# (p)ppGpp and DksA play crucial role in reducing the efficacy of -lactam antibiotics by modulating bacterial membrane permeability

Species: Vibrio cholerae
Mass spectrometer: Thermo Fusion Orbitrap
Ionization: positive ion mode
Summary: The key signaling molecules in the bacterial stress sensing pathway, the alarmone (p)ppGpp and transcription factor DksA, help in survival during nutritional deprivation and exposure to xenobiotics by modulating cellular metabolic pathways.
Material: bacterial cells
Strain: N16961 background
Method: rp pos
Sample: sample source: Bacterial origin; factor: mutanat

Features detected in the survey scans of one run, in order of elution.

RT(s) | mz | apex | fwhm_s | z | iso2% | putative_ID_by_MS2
13 | 148.9758 | 4.8e4 | 21 | - | - |
31 | 132.1496 | 2.9e5 | 7 | - | - |
33 | 119.0191 | 5.7e5 | 5 | 1 | 15 |
33 | 84.9599 | 5.2e5 | 7 | - | - |
33 | 105.0035 | 5.1e5 | 5 | - | - |
33 | 102.9704 | 4.5e5 | 7 | - | - |
33 | 72.0810 | 3.3e5 | 5 | - | - |
33 | 86.9929 | 3.0e5 | 5 | - | - |
33 | 148.9758 | 2.7e5 | 5 | - | - |
33 | 132.9983 | 2.3e5 | 5 | - | - |
33 | 116.9860 | 2.2e5 | 5 | - | - |
33 | 101.0085 | 2.0e5 | 5 | - | - |
33 | 133.0347 | 1.6e5 | 5 | - | - |
33 | 285.1911 | 1.4e5 | 5 | - | - |
33 | 147.0139 | 1.4e5 | 5 | - | - |
33 | 130.9653 | 1.3e5 | 5 | - | - |
33 | 301.1686 | 1.1e5 | 5 | - | - |
33 | 134.9966 | 8.6e4 | 5 | - | - |
33 | 107.0009 | 8.1e4 | 5 | - | - |
33 | 151.0088 | 8.1e4 | 5 | - | - |
33 | 145.0346 | 6.0e4 | 5 | - | - |
33 | 162.9914 | 5.8e4 | 5 | - | - |
34 | 147.1129 | 1.3e5 | 9 | - | - |
36 | 239.1982 | 1.2e6 | 7 | 1 | - |
36 | 297.2400 | 3.3e5 | 9 | 1 | - |
36 | 467.1019 | 2.2e5 | 7 | 1 | 21 |
36 | 283.2243 | 1.8e5 | 9 | 1 | - |
36 | 393.0832 | 1.3e5 | 7 | - | - |
36 | 155.0679 | 1.3e5 | 7 | - | - |
36 | 136.0733 | 1.1e5 | 7 | - | - |
36 | 309.2036 | 9.7e4 | 7 | 1 | - |
36 | 161.0937 | 7.7e4 | 7 | - | - |
36 | 255.1566 | 7.0e4 | 9 | - | - |
36 | 141.0886 | 6.6e4 | 11 | - | - |
38 | 255.1720 | 1.7e5 | 5 | - | - |
38 | 313.2139 | 8.7e4 | 7 | - | - |
40 | 80.9480 | 5.7e5 | 5 | - | - |
42 | 98.9843 | 4.2e5 | 7 | - | - |
42 | 147.0765 | 3.6e5 | 5 | - | - | C5H10N2O3 [M+H]+
42 | 283.0189 | 3.2e5 | 9 | - | - |
42 | 216.0631 | 1.7e5 | 5 | - | - |
42 | 90.0551 | 8.1e4 | 7 | - | - |
42 | 253.0084 | 7.5e4 | 5 | - | - |
42 | 261.0370 | 7.4e4 | 9 | - | - |
42 | 243.0264 | 7.1e4 | 7 | - | - |
43 | 148.0605 | 2.2e7 | 7 | 1 | 1 | C5H9NO4 [M+H]+
43 | 130.0500 | 2.3e6 | 7 | - | - |
43 | 408.0903 | 9.9e5 | 5 | - | - |
43 | 102.0551 | 4.4e5 | 5 | - | - |
43 | 84.0446 | 3.9e5 | 5 | - | - |
43 | 291.1299 | 1.7e5 | 5 | - | - | C10H19N4O6+
43 | 449.1166 | 1.4e5 | 5 | - | - |
43 | 104.0707 | 1.3e5 | 5 | - | - |
43 | 118.0864 | 8.0e4 | 5 | - | - |
45 | 490.1768 | 1.1e6 | 5 | - | - |
47 | 365.1055 | 4.3e5 | 9 | 1 | - |
47 | 391.1824 | 2.0e5 | 5 | - | - | C15H27N4O8+
47 | 369.1504 | 1.6e5 | 7 | - | - |
47 | 244.0792 | 8.4e4 | 11 | - | - |
47 | 586.1955 | 7.7e4 | 5 | - | - |
49 | 116.0708 | 9.1e5 | 7 | - | - |
49 | 235.0925 | 5.4e5 | 7 | 1 | - | C8H15N2O6+
49 | 325.1130 | 3.3e5 | 9 | 1 | - |
49 | 161.0921 | 2.2e5 | 5 | - | - | C6H13N2O3+
49 | 204.0867 | 2.2e5 | 11 | 1 | - | C8H14NO5+
49 | 222.0972 | 1.9e5 | 7 | - | - | C8H16NO6+
49 | 652.2295 | 1.5e5 | 5 | - | - |
49 | 608.0890 | 1.5e5 | 12 | - | - |
49 | 360.1501 | 1.4e5 | 7 | - | - |
49 | 603.1533 | 1.1e5 | 7 | - | - |
49 | 268.0849 | 7.0e4 | 5 | - | - |
49 | 144.0656 | 6.7e4 | 9 | - | - |
49 | 333.1405 | 6.0e4 | 5 | - | - |
49 | 70.0653 | 5.6e4 | 5 | - | - |
50 | 162.0762 | 6.7e5 | 7 | 1 | - |
50 | 131.1180 | 4.2e5 | 9 | - | - | N-acetylputrescine, C6H14N2O [M+H]+
50 | 427.0953 | 3.4e5 | 7 | - | - |
50 | 527.1583 | 2.5e5 | 7 | - | - |
50 | 667.2292 | 2.0e5 | 7 | - | - |
50 | 487.1658 | 1.9e5 | 7 | 1 | - |
50 | 649.2186 | 1.6e5 | 7 | - | - |
50 | 522.2030 | 1.2e5 | 7 | - | - |
50 | 249.1081 | 1.0e5 | 5 | - | - |
50 | 245.1132 | 9.3e4 | 5 | - | - |
50 | 689.2111 | 8.0e4 | 7 | 1 | - |
50 | 219.0975 | 6.2e4 | 5 | - | - |
50 | 505.1763 | 5.7e4 | 7 | - | - |
52 | 247.1290 | 7.7e5 | 7 | 1 | - |
57 | 157.0108 | 2.6e5 | 11 | 1 | - |
57 | 218.9812 | 4.9e4 | 12 | - | - |
63 | 157.0352 | 2.2e5 | 9 | - | - | C4H13O2S2+
63 | 277.1031 | 1.9e5 | 18 | 1 | - | C10H17N2O7+
63 | 179.0171 | 6.7e4 | 9 | - | - |
65 | 79.0214 | 3.5e6 | 11 | 1 | 4 |
65 | 101.0034 | 5.2e5 | 12 | 1 | 5 |
65 | 231.6134 | 2.4e5 | 9 | 2 | - |
65 | 462.2195 | 1.7e5 | 9 | 1 | - |
65 | 162.9737 | 5.1e4 | 11 | - | - |
68 | 118.0864 | 7.8e5 | 9 | 1 | - |
68 | 72.0809 | 2.0e5 | 9 | - | - |
68 | 136.0618 | 5.4e4 | 11 | - | - |
68 | 242.5620 | 5.0e4 | 11 | - | - |
70 | 152.0568 | 1.2e6 | 11 | 1 | - |
70 | 325.0881 | 2.2e5 | 7 | 1 | - |
70 | 303.1061 | 1.4e5 | 7 | - | - | C10H11N10O2+
70 | 244.0928 | 5.2e4 | 16 | - | - |
72 | 174.0387 | 3.2e5 | 7 | 1 | - |
72 | 396.1127 | 1.1e5 | 7 | - | - |
72 | 190.0126 | 5.2e4 | 9 | - | - |
73 | 113.0347 | 8.4e5 | 9 | 1 | 1 |
73 | 364.0653 | 7.3e4 | 9 | - | - |
75 | 348.0704 | 3.4e5 | 20 | 1 | 2 | C10H15N5O7P+
75 | 245.0632 | 3.1e5 | 9 | 1 | - |
75 | 261.0371 | 4.8e4 | 9 | - | - |
77 | 249.1081 | 1.5e5 | 16 | 1 | - |
77 | 231.0976 | 7.8e4 | 16 | 1 | - |
77 | 198.0373 | 5.5e4 | 9 | - | - |
79 | 176.0554 | 5.6e4 | 9 | - | - |
81 | 308.0911 | 3.5e5 | 14 | 1 | 5 |
82 | 124.0394 | 7.5e6 | 7 | 1 | - | C6H6NO2+
84 | 150.0585 | 8.1e5 | 9 | 1 | - | Methionine, C5H11NO2S [M+H]+
84 | 139.0503 | 1.6e5 | 14 | 1 | - |
84 | 133.0319 | 1.2e5 | 9 | - | - | C5H9O2S+
86 | 123.0554 | 5.5e4 | 9 | - | - |
93 | 138.1359 | 7.7e4 | 488 | 1 | - |
95 | 245.0632 | 1.6e5 | 9 | 1 | - |
95 | 215.0162 | 6.4e4 | 11 | - | - |
96 | 297.0825 | 1.2e5 | 197 | - | - |
102 | 137.0459 | 3.1e6 | 11 | 1 | - |
102 | 295.0664 | 5.3e5 | 11 | 1 | - |
102 | 273.0844 | 4.9e5 | 11 | 1 | - | C10H9N8O2+
102 | 159.0278 | 3.1e5 | 14 | 1 | - |
111 | 130.0500 | 1.4e5 | 11 | 1 | - |
112 | 245.1132 | 7.2e4 | 16 | 1 | - |
114 | 102.9704 | 8.4e4 | 167 | - | - |
118 | 372.1000 | 2.5e5 | 197 | - | - |
119 | 248.0319 | 8.6e4 | 9 | - | - | Pyridoxal 5'-phosphate, C8H10NO6P [M+H]+
125 | 99.0806 | 9.0e4 | 197 | - | - | C6H11O+
127 | 81.0700 | 1.7e5 | 486 | - | - |
127 | 73.0650 | 1.0e5 | 195 | - | - |
127 | 234.2428 | 6.1e4 | 151 | 1 | - | C13H32NO2+
127 | 462.1467 | 5.0e4 | 188 | - | - |
134 | 137.1327 | 6.0e5 | 512 | - | - |
134 | 202.1802 | 2.0e5 | 14 | 1 | - | 4-Hydroxy-1-(2-hydroxyethyl)-2,2,6,6-tetramethylpiperidine, C11H23NO2 [M+H]+
134 | 206.0482 | 1.4e5 | 12 | 1 | 5 | C7H12NO4S+
141 | 153.1275 | 4.9e5 | 291 | - | - |
146 | 245.0770 | 5.5e5 | 12 | 1 | 1 |
146 | 511.1285 | 1.4e5 | 11 | 1 | 5 |
146 | 489.1465 | 1.3e5 | 11 | 1 | - |
146 | 329.0293 | 7.7e4 | 14 | 1 | - |
148 | 267.0589 | 5.2e5 | 14 | 1 | 1 |
148 | 113.0347 | 4.8e5 | 14 | 1 | 2 |
160 | 182.0813 | 9.3e5 | 12 | 1 | 1 | Tyrosine, C9H11NO3 [M+H]+
160 | 165.0547 | 1.0e5 | 12 | 1 | - |
160 | 136.0758 | 5.5e4 | 12 | 1 | - | C8H10NO+
166 | 132.1021 | 1.0e6 | 9 | 1 | - |
166 | 86.0966 | 2.2e5 | 9 | 1 | - |
171 | 176.0376 | 8.9e4 | 11 | 1 | - | C6H10NO3S+
173 | 445.1203 | 8.7e5 | 424 | - | - |
173 | 222.1570 | 7.1e4 | 223 | - | - |
174 | 371.1015 | 1.1e6 | 220 | - | - |
174 | 373.0981 | 1.9e5 | 218 | - | - |
178 | 221.1537 | 4.4e5 | 221 | - | - | C14H21O2+
181 | 132.1020 | 2.9e6 | 7 | 1 | - |
181 | 86.0966 | 4.8e5 | 9 | 1 | - |
181 | 259.0925 | 1.5e5 | 14 | 1 | - |
181 | 121.0649 | 8.9e4 | 193 | - | - |
189 | 307.0833 | 3.1e5 | 21 | 2 | - |
189 | 613.1595 | 6.1e4 | 20 | 1 | 9 |
192 | 220.0638 | 5.6e4 | 11 | - | - | C8H14NO4S+
196 | 447.1166 | 1.8e5 | 422 | - | - |
205 | 215.1390 | 6.6e4 | 7 | - | - |
206 | 152.0568 | 3.7e5 | 9 | 1 | - | C5H6N5O+
206 | 284.0990 | 3.7e5 | 7 | 1 | - | C10H14N5O5+
210 | 446.1191 | 2.5e5 | 424 | - | - |
217 | 239.1982 | 4.2e5 | 128 | 1 | - |
222 | 268.1042 | 2.3e6 | 7 | 1 | - |
224 | 380.1123 | 7.1e4 | 7 | - | - |
224 | 169.0472 | 6.2e4 | 7 | - | - |
228 | 239.1617 | 4.8e4 | 131 | 1 | - |
229 | 261.1445 | 1.4e5 | 7 | - | - |
229 | 194.1176 | 1.0e5 | 32 | 1 | - |
233 | 537.1692 | 7.2e6 | 7 | 1 | 4 |
233 | 552.1801 | 5.5e6 | 7 | 1 | 4 |
233 | 560.1547 | 1.0e5 | 7 | - | - |
233 | 153.0537 | 5.9e4 | 5 | - | - |
233 | 369.0129 | 5.0e4 | 7 | - | - |
233 | 565.3206 | 4.8e4 | 5 | - | - |
235 | 284.0991 | 1.7e7 | 7 | 1 | 1 | C10H14N5O5+
235 | 269.0882 | 7.9e6 | 7 | 1 | 1 |
235 | 137.0459 | 7.4e6 | 7 | 1 | - |
235 | 152.0568 | 2.8e6 | 7 | 1 | - |
235 | 567.1906 | 9.5e5 | 7 | 1 | - |
235 | 285.0961 | 2.9e5 | 7 | - | - |
235 | 270.0855 | 1.2e5 | 7 | - | - |
235 | 353.0405 | 5.2e4 | 9 | - | - |
236 | 247.1289 | 5.2e5 | 5 | - | - | Val-Glu, C10H18N2O5 [M+H]+
238 | 291.0700 | 4.9e5 | 12 | - | - |
238 | 306.0809 | 1.2e5 | 11 | 1 | - |
243 | 268.1041 | 3.4e5 | 7 | - | - | 2'-Deoxyguanosine, C10H13N5O4 [M+H]+
